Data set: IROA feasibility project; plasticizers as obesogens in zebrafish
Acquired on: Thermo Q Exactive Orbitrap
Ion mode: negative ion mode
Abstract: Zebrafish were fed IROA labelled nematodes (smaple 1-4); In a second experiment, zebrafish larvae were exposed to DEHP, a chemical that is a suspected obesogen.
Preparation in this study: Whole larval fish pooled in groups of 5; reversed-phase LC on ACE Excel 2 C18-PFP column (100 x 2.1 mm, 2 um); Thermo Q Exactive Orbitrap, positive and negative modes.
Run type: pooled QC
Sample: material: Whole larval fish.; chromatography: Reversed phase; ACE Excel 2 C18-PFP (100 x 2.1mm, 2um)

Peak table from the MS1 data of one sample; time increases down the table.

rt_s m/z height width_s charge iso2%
567 146.961 9.4e4 25 - -
567 182.989 4.2e5 3 1 -
567 217.017 1.6e5 2 1 4
567 228.994 8.9e4 3 - -
567 451.139 8.8e4 2 1 -
567 413.201 5.5e4 2 1 -
568 257.139 1.2e5 3 1 -
568 248.960 7.8e4 24 - -
568 243.077 5.3e4 2 1 -
568 259.118 5.3e4 3 1 -
569 214.144 1.9e5 2 1 -
569 387.185 1.4e5 2 1 8
569 495.226 1.3e5 2 1 7
569 343.213 5.7e4 5 1 -
570 607.238 5.5e4 2 1 5
570 259.155 2.5e5 2 1 -
570 227.092 8.6e4 3 1 -
570 257.103 5.8e4 3 1 -
571 223.007 1.9e5 2 1 6
571 385.170 1.1e5 2 1 6
571 343.086 6.8e4 2 1 -
571 229.017 2.0e5 3 1 4
571 217.017 1.8e5 2 1 4
571 160.040 5.6e4 2 1 -
572 311.112 8.4e4 4 1 -
572 541.266 1.1e5 2 1 -
572 229.107 5.1e4 3 1 -
573 211.098 1.5e5 3 1 -
573 195.065 6.8e4 2 1 -
573 164.957 5.6e4 24 - -
573 303.076 1.7e5 2 1 -
573 309.092 1.3e5 2 1 -
573 121.030 1.2e5 4 1 -
573 88.988 8.3e4 2 - -
573 288.619 3.0e5 2 2 -
573 371.065 5.2e4 2 1 -
573 271.027 5.0e4 2 1 -
574 245.139 6.8e4 3 1 -
574 229.017 1.7e5 2 1 4
575 283.119 1.3e5 2 1 -
575 199.097 2.1e5 3 1 -
575 163.040 2.0e5 3 1 -
575 317.124 1.5e5 2 1 -
576 310.930 5.0e4 23 - -
576 198.114 7.4e4 2 1 -
576 262.620 8.5e4 2 2 -
576 526.241 5.7e4 2 1 -
576 185.118 5.1e4 2 1 -
576 525.272 1.7e5 2 1 3
576 226.018 7.3e4 2 1 -
577 288.620 4.5e5 2 2 -
577 403.163 2.5e5 3 1 4
578 223.007 1.4e5 2 1 6
578 539.247 7.4e4 2 1 8
578 171.103 2.9e5 3 1 -
578 185.082 1.8e5 3 1 -
578 194.046 1.3e5 2 1 -
579 273.134 5.0e4 3 - -
580 271.154 9.0e4 3 1 -
580 473.143 6.1e4 2 1 -
580 293.049 8.0e4 2 - -
580 381.115 2.8e5 4 1 -
580 327.651 6.1e4 1 2 -
581 291.145 1.1e5 3 - -
581 343.117 1.0e5 3 - -
581 71.049 1.3e5 2 - -
581 371.085 5.4e4 3 - -
581 95.049 5.1e4 1 - -
581 375.097 3.4e5 4 - -
581 305.095 1.3e5 4 - -
581 97.065 9.7e4 2 - -
581 443.083 8.6e4 4 - -
581 267.085 7.5e4 2 - -
581 413.201 6.0e4 1 - -
581 303.098 4.1e5 3 - -
581 245.539 2.1e5 1 - -
581 244.734 1.5e5 1 - -
581 575.237 1.4e5 3 1 -
581 289.145 6.3e4 4 - -
581 199.097 2.9e5 2 1 -
581 244.747 9.1e4 2 - -
581 330.116 8.5e4 3 - -
581 775.374 6.0e4 2 - -
582 582.257 5.6e4 3 - -
582 427.231 5.1e4 2 - -
582 167.130 1.5e5 2 - -
582 781.399 6.5e4 3 - -
582 376.102 5.8e4 4 - -
582 215.039 1.6e5 2 - -
582 227.090 1.3e5 2 - -
582 237.113 1.1e5 2 - -
582 464.302 7.0e4 2 - -
582 581.257 1.6e5 3 - -
582 345.064 6.6e4 4 - -
582 187.097 3.8e5 3 1 -
582 385.170 2.4e5 2 1 -
582 411.185 1.4e5 2 1 -
582 228.160 6.1e4 2 - -
582 304.100 5.6e4 3 - -
582 229.145 5.0e4 3 - -
583 356.116 1.1e5 2 1 -
583 229.017 6.1e4 2 - -
583 211.098 1.4e5 2 1 -
583 357.100 8.4e4 2 1 -
583 449.101 6.0e4 3 - -
583 245.536 5.3e4 2 - -
583 530.332 5.0e4 2 1 -
584 273.170 1.7e5 2 1 -
584 259.155 7.0e4 2 1 -
584 257.139 9.5e4 4 1 -
584 193.090 2.0e5 4 1 5
584 141.092 1.2e5 2 1 -
584 413.201 9.4e4 2 1 -
584 243.033 6.1e4 2 - -
584 330.192 5.4e4 2 1 -
585 248.960 7.7e4 8 1 -
585 528.265 2.6e5 2 1 8
585 481.245 1.8e5 2 1 5
586 243.124 2.5e5 2 1 -
586 217.017 7.3e4 2 - -
586 369.173 2.7e5 2 1 6
586 183.103 5.2e4 3 1 -
587 281.009 7.7e4 2 1 -
587 133.065 5.3e4 2 - -
587 125.097 3.0e5 2 1 -
587 309.100 2.1e5 2 1 -
587 289.145 5.6e4 3 - -
587 443.083 5.4e4 3 1 -
587 281.116 3.6e5 2 1 32
587 513.270 3.1e5 2 1 5
587 303.098 2.0e5 2 1 32
587 345.181 8.7e4 2 1 -
587 581.257 6.3e4 2 1 -
587 330.115 5.4e4 2 - -
587 279.614 3.4e5 3 2 -
587 375.097 2.6e5 3 1 -
587 187.097 2.3e5 3 1 -
587 381.115 2.2e5 3 1 -
587 427.180 1.1e5 2 1 -
587 491.288 7.1e4 2 1 -
588 273.134 1.0e5 2 1 -
588 252.044 2.3e5 2 1 6
588 481.187 8.1e4 2 1 -
589 255.123 2.3e5 2 1 -
589 161.024 9.6e4 2 1 -
589 146.961 9.0e4 18 - -
589 180.973 1.5e5 9 1 -
589 190.928 1.2e5 18 - -
589 185.118 9.1e4 3 1 -
589 175.959 6.8e4 17 - -
589 317.196 1.3e5 2 1 -
589 83.024 9.5e4 16 - -
589 158.979 8.5e4 17 1 -
590 89.024 1.1e5 17 - -
590 349.089 7.4e4 2 1 -
590 129.976 5.9e4 9 - -
590 164.957 5.6e4 5 - -
590 514.286 2.8e5 2 1 8
590 185.082 1.8e5 3 1 -
590 259.119 1.7e5 2 1 -
590 462.175 1.3e5 2 1 5
590 343.071 1.3e5 2 1 -
590 402.212 1.0e5 2 1 -
590 189.114 7.2e4 14 1 -
590 249.089 7.2e4 2 1 35
591 243.032 7.9e4 2 - -
591 133.066 5.0e4 2 - -
591 177.128 3.0e5 2 1 -
591 289.106 1.5e5 2 1 -
591 179.071 1.5e5 2 1 -
591 231.034 3.5e5 2 1 4
591 259.028 3.7e5 2 1 5
591 160.842 9.4e4 2 - -
591 162.839 9.0e4 3 - -
591 215.038 5.5e4 2 - -
592 425.216 4.3e5 1 1 -
592 201.411 1.1e5 2 - -
592 259.072 8.6e4 2 - -
592 271.118 6.6e4 2 - -
592 200.812 6.4e4 2 - -
592 469.180 5.4e4 2 - -
592 285.065 3.8e5 2 1 -
592 174.056 3.2e5 2 1 -
592 291.082 2.1e5 3 1 -
592 447.198 1.8e5 2 1 -
592 130.066 1.4e5 2 - -
592 237.089 1.3e5 2 1 50
592 441.182 1.2e5 2 1 -
592 183.103 1.2e5 2 1 -
592 257.139 1.1e5 2 - -
592 299.090 9.3e4 2 - -
592 463.161 6.8e4 2 1 -
592 139.113 6.6e4 2 - -
592 352.087 3.9e5 2 1 4
592 498.288 8.1e4 2 1 -
592 353.054 7.7e4 3 1 -
593 275.024 5.8e4 2 - -
594 187.134 2.0e5 2 1 -
594 214.144 1.8e5 3 1 -
594 164.927 1.3e5 7 - -
594 331.139 7.4e4 2 1 -
594 397.180 3.6e5 2 1 32
594 475.194 1.6e5 3 1 6
594 307.028 7.9e4 2 1 -
594 424.198 6.4e4 3 1 -
594 89.024 1.1e5 7 - -
595 242.943 1.7e5 7 - -
595 437.163 6.1e4 2 1 11
595 151.040 1.3e5 2 1 -
595 183.066 9.4e4 2 1 -
596 239.001 5.7e4 2 1 -
596 294.055 4.1e5 2 1 4
596 464.303 1.3e5 2 1 5
596 146.939 9.7e4 17 - -
596 209.036 2.3e5 3 1 -
596 226.027 1.0e5 2 - -
597 305.088 2.1e5 2 1 -
597 169.087 1.5e5 2 1 -
597 277.024 7.3e4 2 1 -
597 199.008 6.6e4 2 1 34
597 269.012 5.4e4 2 1 43
597 193.050 5.1e4 3 1 -
597 150.002 2.8e5 2 1 6
597 140.043 3.1e5 3 - -
597 241.106 8.5e4 3 1 -
597 259.028 9.7e4 2 1 -
598 227.038 3.1e5 2 1 5
598 526.249 8.0e4 2 1 -
598 236.090 2.5e5 2 1 -
598 298.060 1.1e5 2 1 -
598 178.051 6.9e4 3 1 -
598 347.124 3.1e5 3 1 -
598 194.983 1.6e5 3 1 31
598 266.983 9.0e4 3 1 -
599 272.999 2.2e5 3 - -
599 222.002 1.8e5 3 1 -
599 273.134 6.6e4 3 1 -
599 409.223 5.7e4 2 1 -
599 331.139 1.7e5 2 1 -
599 185.082 2.4e5 5 1 -
600 440.134 2.6e5 1 1 -
600 214.144 3.2e5 2 1 -
600 227.129 2.4e5 2 1 -
600 273.171 7.4e4 2 - -
600 478.064 6.7e4 1 - -
600 365.144 5.9e4 2 - -
600 360.101 1.5e5 2 1 -
600 206.354 1.2e5 1 - -
600 88.988 1.2e5 1 - -
600 205.733 9.0e4 1 - -
600 340.074 7.6e4 2 - -
600 411.080 5.3e4 3 - -
601 352.087 2.8e5 2 1 -
601 107.049 2.6e5 2 - -
601 880.321 1.5e5 2 1 -
601 319.128 8.7e4 2 - -
601 134.061 5.0e4 4 - -
601 316.095 4.1e5 2 1 32
601 886.334 3.1e5 2 1 18
601 326.125 7.9e4 2 - -
601 345.191 6.0e4 2 - -
601 400.078 5.8e4 2 - -
601 222.113 2.0e5 2 - -
601 378.095 2.0e5 2 - -
601 645.199 1.1e5 2 1 -
601 599.201 7.6e4 2 - -
601 410.076 3.0e5 4 - -
601 651.216 5.3e4 3 - -
601 365.096 1.0e5 2 - -
602 171.103 2.9e5 3 1 -
602 239.093 1.2e5 2 1 -
602 160.842 5.8e4 3 - -
602 416.092 1.9e5 4 1 -
602 161.022 7.3e4 2 - -
602 338.077 1.8e5 4 1 -
603 228.160 1.8e5 2 1 -
603 479.229 5.1e4 2 1 -
603 225.113 3.1e5 2 1 -
603 205.012 9.3e4 6 - -
603 185.118 8.2e4 2 1 -
603 179.071 6.5e4 2 - -
603 222.002 5.1e4 4 - -
603 297.040 1.1e5 3 1 -
603 146.961 8.5e4 42 - -
603 371.190 8.3e4 2 1 -
603 158.979 8.0e4 41 - -
604 200.129 3.3e5 2 1 -
604 83.024 8.2e4 19 - -
604 175.959 6.1e4 25 - -
604 527.213 1.6e5 2 1 6
604 89.024 9.8e4 12 - -
604 221.118 5.1e4 2 1 -
604 164.927 1.2e5 25 - -
604 347.243 9.0e4 2 1 -
605 415.196 9.9e4 2 1 -
605 403.197 9.6e4 2 1 -
605 353.123 6.5e4 2 1 -
605 178.051 5.7e4 2 1 -
606 405.191 2.7e5 2 1 5
606 395.164 1.2e5 2 1 33
606 361.140 1.0e5 2 1 -
606 473.177 5.2e4 2 1 11
606 259.119 4.5e5 2 1 2
606 257.139 2.3e5 3 1 -
606 205.051 6.0e4 2 1 -
608 242.943 1.7e5 25 - -
608 239.129 7.7e4 3 1 -
608 371.190 1.9e5 2 1 7
609 257.078 3.2e5 2 1 -
609 281.103 3.2e5 2 1 2
610 227.129 1.4e5 3 1 -
610 273.134 2.7e5 2 1 -
611 488.193 7.5e4 3 1 8
611 515.286 5.3e4 2 1 -
612 89.024 1.0e5 5 - -
612 183.103 7.5e4 4 1 -
612 367.130 5.3e4 2 1 -
612 234.984 8.4e4 2 1 34
612 269.139 6.3e4 2 1 -
612 271.154 6.3e4 2 1 -
612 245.139 5.2e4 6 1 -
612 313.165 8.4e4 2 1 -
612 295.131 2.2e5 2 1 28
612 389.114 1.4e5 2 1 -
612 395.131 1.4e5 2 1 -
612 317.112 1.2e5 2 1 27
612 541.301 7.7e4 2 1 -
613 359.079 7.9e4 2 1 -
613 285.134 7.9e4 2 1 -
613 173.118 6.2e4 2 1 -
614 241.054 2.0e5 2 1 4
614 215.128 5.8e4 3 1 -
614 227.129 1.4e5 3 1 -
615 613.358 1.6e5 2 1 8
615 347.243 6.4e4 2 1 -
615 257.139 9.6e4 3 1 -
615 333.206 1.8e5 2 1 3
616 345.154 1.5e5 2 1 -
616 313.165 6.2e4 3 1 -
616 464.303 6.9e4 2 1 -
617 159.103 2.6e5 5 1 -
617 138.019 1.5e5 3 1 -
617 309.100 2.4e5 2 1 4
617 213.113 1.9e5 3 1 -
617 327.143 1.1e5 3 1 -
617 102.956 1.3e5 24 - -
617 89.024 9.2e4 4 - -
618 528.265 2.9e5 2 1 9
619 185.118 1.0e5 3 1 -
620 417.214 1.2e5 2 1 5
620 455.156 1.1e5 3 1 4
621 183.103 8.2e4 3 1 -
621 345.227 5.0e4 2 1 -
621 177.055 9.3e4 3 1 -
621 327.144 9.5e4 2 1 -
621 550.244 5.1e4 2 1 13
622 303.181 2.3e5 3 1 3
622 129.976 6.0e4 23 - -
622 89.024 9.6e4 21 - -
623 399.162 5.9e4 2 1 -
623 367.137 1.4e5 2 1 -
623 173.118 7.1e4 3 1 -
623 287.151 5.7e4 3 1 -
623 371.190 2.7e5 2 1 6
623 375.166 1.3e5 3 1 4
623 464.303 9.0e4 2 1 -
624 455.156 7.6e4 2 1 -
624 193.087 6.4e4 3 1 -
625 248.960 7.7e4 24 - -
625 511.290 3.6e5 2 1 7
625 140.986 5.0e4 42 - -
626 211.098 7.9e4 2 1 -
626 421.059 1.3e5 3 1 -
626 187.134 8.0e4 2 1 -
626 199.097 1.2e5 3 - -
627 215.457 9.5e4 2 - -
627 214.795 5.8e4 2 - -
627 223.097 2.4e5 2 1 -
627 305.098 2.1e5 2 - -
627 469.211 6.9e4 1 1 -
627 313.105 6.6e4 2 - -
627 381.189 5.0e4 2 1 -
627 299.080 2.9e5 2 1 -
627 248.129 2.8e5 2 1 -
627 453.246 2.4e5 1 1 -
627 251.105 1.1e5 2 - -
627 475.230 1.1e5 2 1 -
627 197.118 9.5e4 2 - -
627 273.087 5.2e4 2 - -
627 225.076 6.7e4 2 - -
628 605.277 1.6e5 2 1 -
628 378.102 6.9e4 2 - -
628 532.289 6.4e4 2 - -
628 160.842 1.2e5 3 - -
628 832.470 8.9e4 2 1 -
628 469.225 7.8e4 2 1 -
628 735.323 1.8e5 2 1 19
628 757.307 1.2e5 2 1 22
628 162.839 1.1e5 3 - -
628 425.116 7.8e4 3 1 -
